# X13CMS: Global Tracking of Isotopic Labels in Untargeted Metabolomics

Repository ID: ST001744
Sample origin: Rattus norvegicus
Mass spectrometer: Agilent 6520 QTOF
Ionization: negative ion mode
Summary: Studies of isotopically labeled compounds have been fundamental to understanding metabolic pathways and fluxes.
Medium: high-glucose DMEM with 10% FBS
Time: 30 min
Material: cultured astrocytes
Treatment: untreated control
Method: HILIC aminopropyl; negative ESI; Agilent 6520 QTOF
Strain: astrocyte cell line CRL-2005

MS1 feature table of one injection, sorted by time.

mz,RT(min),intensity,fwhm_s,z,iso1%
533.605,14.91,3.7e3,11,-,-
355.840,14.91,3.2e3,9,-,-
647.618,14.91,3.2e3,8,-,-
156.877,14.91,3.2e3,13,-,-
1132.292,14.91,3.0e3,8,1,81
787.979,14.91,2.8e3,9,-,-
499.665,14.91,2.8e3,13,-,-
786.986,14.91,2.7e3,10,-,-
1072.338,14.91,2.5e3,4,1,98
645.048,14.91,2.5e3,10,-,-
169.985,14.91,2.5e3,5,-,-
704.007,14.91,2.5e3,8,-,-
1077.310,14.91,2.5e3,7,-,-
676.505,14.93,1.4e4,11,-,-
798.412,14.93,1.3e4,13,-,-
330.751,14.93,1.3e4,15,-,-
789.463,14.93,1.2e4,12,-,-
648.524,14.93,1.1e4,11,-,-
791.458,14.93,1.1e4,11,-,-
181.965,14.93,1.1e4,13,-,-
647.526,14.93,9.8e3,12,-,-
650.520,14.93,9.7e3,12,1,60
616.549,14.93,9.3e3,12,-,-
790.435,14.93,9.3e3,13,-,-
588.568,14.93,8.8e3,11,-,-
793.447,14.93,8.5e3,12,-,-
706.482,14.93,7.7e3,10,-,-
592.561,14.93,7.6e3,12,1,62
707.483,14.93,7.4e3,10,-,-
617.548,14.93,6.9e3,11,-,-
566.579,14.93,6.3e3,13,-,-
646.529,14.93,6.2e3,11,-,-
674.513,14.93,5.8e3,12,-,-
705.489,14.93,5.6e3,9,-,-
214.835,14.93,5.6e3,14,-,-
782.511,14.93,4.6e3,12,-,-
274.790,14.93,4.3e3,14,-,-
183.962,14.93,4.1e3,14,-,-
966.313,14.93,4.0e3,11,-,-
299.878,14.93,3.9e3,9,-,-
